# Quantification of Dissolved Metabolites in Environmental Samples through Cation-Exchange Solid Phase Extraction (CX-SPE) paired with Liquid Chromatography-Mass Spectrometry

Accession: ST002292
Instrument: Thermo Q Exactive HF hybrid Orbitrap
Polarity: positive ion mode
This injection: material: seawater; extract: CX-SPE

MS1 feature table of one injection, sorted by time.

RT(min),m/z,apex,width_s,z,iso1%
9.91,151.062,4.7e4,10,-,-
9.91,171.077,2.3e4,14,-,-
9.91,272.152,1.8e4,37,-,-
9.91,561.210,1.5e4,17,-,-
9.92,111.017,3.0e4,8,-,-
9.92,164.092,2.5e4,17,-,-
9.92,162.103,1.9e4,6,-,-
9.92,220.133,1.6e4,5,-,-
9.94,91.042,2.2e4,77,-,-
9.95,187.144,4.3e4,20,-,-
9.95,452.322,2.5e4,62,-,-
9.95,103.956,2.2e4,15,-,-
9.95,202.180,1.8e4,10,-,-
9.97,456.028,7.2e4,140,-,-
9.97,157.170,2.6e4,66,-,-
9.97,149.060,2.0e4,54,-,-
9.97,98.061,2.0e4,33,-,-
9.97,143.045,2.0e4,8,-,-
9.97,140.034,1.9e4,17,-,-
9.97,198.149,1.7e4,12,-,-
9.97,184.170,1.6e4,34,-,-
9.99,136.022,6.2e4,10,-,-
9.99,411.261,2.0e4,8,-,-
9.99,154.086,1.7e4,19,-,-
9.99,403.594,1.5e4,10,-,-
10.00,182.081,3.2e4,29,-,-
10.00,380.174,2.0e4,34,-,-
10.00,158.118,1.6e4,12,-,-
10.00,525.106,1.6e4,14,-,-
10.00,350.612,1.6e4,8,-,-
10.02,166.975,9.3e4,119,-,-
10.02,176.128,2.6e4,10,-,-
10.02,239.150,2.2e4,30,-,-
10.02,379.592,2.1e4,23,-,-
10.02,274.187,1.8e4,8,-,-
10.02,185.129,1.7e4,8,-,-
10.03,136.047,2.6e4,8,-,-
10.03,336.326,2.5e4,83,-,-
10.03,181.097,2.0e4,11,-,-
10.03,98.985,1.9e4,30,-,-
10.03,189.114,1.9e4,17,-,-
10.03,300.885,1.8e4,15,-,-
10.03,531.170,1.7e4,8,-,-
10.05,288.290,2.2e4,29,-,-
10.05,219.048,2.1e4,34,-,-
10.05,227.175,1.9e4,46,-,-
10.05,397.974,1.8e4,7,-,-
10.05,131.163,1.6e4,15,-,-
10.08,487.080,6.1e4,10,-,-
10.08,162.076,3.4e4,23,-,-
10.08,120.081,2.9e4,13,-,-
10.08,85.052,1.9e4,5,-,-
10.08,490.710,1.7e4,7,-,-
10.10,275.992,9.2e4,11,-,-
10.10,112.062,7.7e4,14,-,-
10.10,120.056,4.3e4,13,-,-
10.10,70.041,2.4e4,5,-,-
10.10,144.081,2.2e4,6,-,-
10.10,587.249,2.1e4,10,-,-
10.10,86.097,1.9e4,8,-,-
10.10,112.040,1.8e4,17,-,-
10.11,120.066,1.2e5,18,-,-
10.11,97.051,2.6e4,8,-,-
10.11,119.045,2.4e4,6,-,-
10.11,261.121,1.6e4,11,-,-
10.13,225.087,2.3e4,6,-,-
10.13,135.102,1.8e4,9,-,-
10.13,170.027,1.7e4,11,-,-
10.13,73.066,1.7e4,7,-,-
10.13,101.080,1.6e4,6,-,-
10.14,136.022,6.4e4,8,-,-
10.14,348.134,3.4e4,10,-,-
10.16,239.026,5.0e4,14,-,-
10.16,216.096,2.7e4,56,-,-
10.17,123.092,1.3e5,4,-,-
10.17,157.097,1.2e5,5,-,-
10.17,226.122,1.2e5,10,-,-
10.17,153.077,1.1e5,5,-,-
10.17,412.390,1.1e5,4,-,-
10.17,198.124,1.1e5,6,-,-
10.17,160.108,1.1e5,3,-,-
10.17,86.072,1.1e5,5,-,-
10.17,159.113,1.0e5,5,-,-
10.17,108.056,9.7e4,5,-,-
10.17,195.088,9.7e4,4,-,-
10.17,180.113,9.4e4,7,-,-
10.17,153.102,9.1e4,6,-,-
10.17,125.091,9.0e4,5,-,-
10.17,256.059,9.0e4,116,-,-
10.17,76.076,9.0e4,4,-,-
10.17,89.035,8.7e4,5,-,-
10.17,230.141,8.5e4,5,-,-
10.17,162.103,8.3e4,6,-,-
10.17,176.092,8.2e4,9,-,-
10.17,169.097,7.7e4,5,-,-
10.17,137.071,7.6e4,4,-,-
10.17,161.092,7.5e4,4,-,-
10.17,176.140,7.3e4,6,-,-
10.17,232.120,6.8e4,10,-,-
10.17,174.088,6.6e4,6,-,-
10.17,123.056,6.5e4,8,-,-
10.17,107.061,6.2e4,12,-,-
10.17,130.061,6.2e4,6,-,-
10.17,239.150,6.0e4,4,-,-
10.17,420.121,6.0e4,5,-,-
10.17,180.109,5.9e4,9,-,-
10.17,168.077,5.8e4,7,-,-
10.17,246.134,5.7e4,5,-,-
10.17,200.103,5.6e4,8,-,-
10.17,245.114,5.2e4,7,-,-
10.17,243.135,4.9e4,5,-,-
10.17,137.108,4.8e4,6,-,-
10.17,96.081,4.7e4,8,-,-
10.17,244.119,4.4e4,7,-,-
10.17,173.092,4.0e4,8,-,-
10.17,121.076,3.8e4,5,-,-
10.17,442.275,3.8e4,14,-,-
10.17,147.077,3.6e4,8,-,-
10.17,175.108,3.6e4,17,-,-
10.19,69.045,1.2e5,8,-,-
10.19,323.057,6.8e4,219,-,-
10.19,134.072,5.8e4,8,-,-
10.19,135.067,2.5e4,13,-,-
10.19,108.081,2.1e4,29,-,-
10.21,105.045,7.7e4,16,-,-
10.21,230.150,2.0e4,15,-,-
10.24,84.081,2.1e4,48,-,-
10.24,266.173,2.0e4,42,-,-
10.24,144.081,1.8e4,13,-,-
10.25,107.050,4.2e4,42,-,-
10.25,469.705,3.2e4,38,2,60
10.25,217.108,1.5e4,9,-,-
10.27,539.228,7.1e4,99,-,-
10.27,136.022,5.3e4,4,-,-
10.27,106.053,3.8e4,5,-,-
10.27,129.041,3.4e4,10,-,-
10.27,225.087,2.0e4,10,-,-
10.27,134.097,1.9e4,8,-,-
10.27,335.158,1.8e4,17,-,-
10.27,150.092,1.7e4,6,-,-
10.27,615.262,1.7e4,9,-,-
10.27,229.199,1.6e4,6,-,-
10.27,109.102,1.6e4,80,-,-
10.29,174.011,9.0e4,11,-,-
10.29,152.029,6.2e4,15,-,-
10.29,385.099,4.5e4,12,-,-
10.29,430.023,2.3e4,7,-,-
10.29,474.145,2.2e4,6,-,-
10.29,561.209,2.2e4,9,-,-
10.29,596.187,2.1e4,10,-,-
10.29,211.071,1.9e4,8,-,-
10.29,243.150,1.9e4,43,-,-
10.29,415.133,1.7e4,6,-,-
10.29,156.102,1.7e4,10,-,-
10.30,170.027,1.9e4,6,-,-
10.30,98.097,1.7e4,8,-,-
10.30,678.997,1.6e4,8,-,-
10.32,105.045,8.1e4,265,-,-
10.32,134.081,4.4e4,16,-,-
10.32,210.077,2.4e4,14,-,-
10.32,136.076,1.8e4,100,-,-
10.33,353.043,4.8e4,10,-,-
10.33,132.066,3.2e4,11,-,-
10.33,210.113,2.0e4,13,-,-
10.33,122.060,1.9e4,25,-,-
10.33,163.937,1.7e4,6,-,-
10.33,93.035,1.6e4,12,-,-
10.35,170.129,2.5e4,39,-,-
10.35,166.087,1.9e4,12,-,-
10.37,141.955,4.2e4,8,-,-
10.37,127.051,2.0e4,42,-,-
10.37,129.139,1.7e4,13,-,-
10.38,91.042,2.1e4,32,-,-
10.38,155.082,2.0e4,35,-,-
10.38,368.601,1.9e4,21,-,-
10.38,131.126,1.8e4,58,-,-
10.38,351.992,1.8e4,31,-,-
10.40,90.056,7.6e4,14,-,-
10.40,275.278,2.2e4,121,-,-
10.40,340.620,1.8e4,12,-,-
10.40,128.071,1.8e4,12,-,-
10.40,121.076,1.7e4,69,-,-
10.41,136.022,6.1e4,11,-,-
10.41,475.706,4.2e4,11,-,-
10.41,245.021,2.5e4,7,-,-
10.41,211.294,2.2e4,38,-,-
10.41,576.194,1.9e4,15,-,-
10.41,561.083,1.6e4,15,-,-
10.43,141.074,9.4e4,8,-,-
10.43,137.082,5.9e4,10,-,-
10.43,151.098,5.3e4,21,-,-
10.43,99.067,3.9e4,23,-,-
10.43,181.109,2.9e4,26,-,-
10.43,203.103,2.6e4,32,-,-
10.43,422.185,2.3e4,37,-,-
10.43,193.109,2.2e4,31,-,-
10.43,336.326,2.1e4,97,-,-
10.43,180.113,2.0e4,16,-,-
10.43,216.124,1.8e4,13,-,-
10.43,88.022,1.8e4,10,-,-
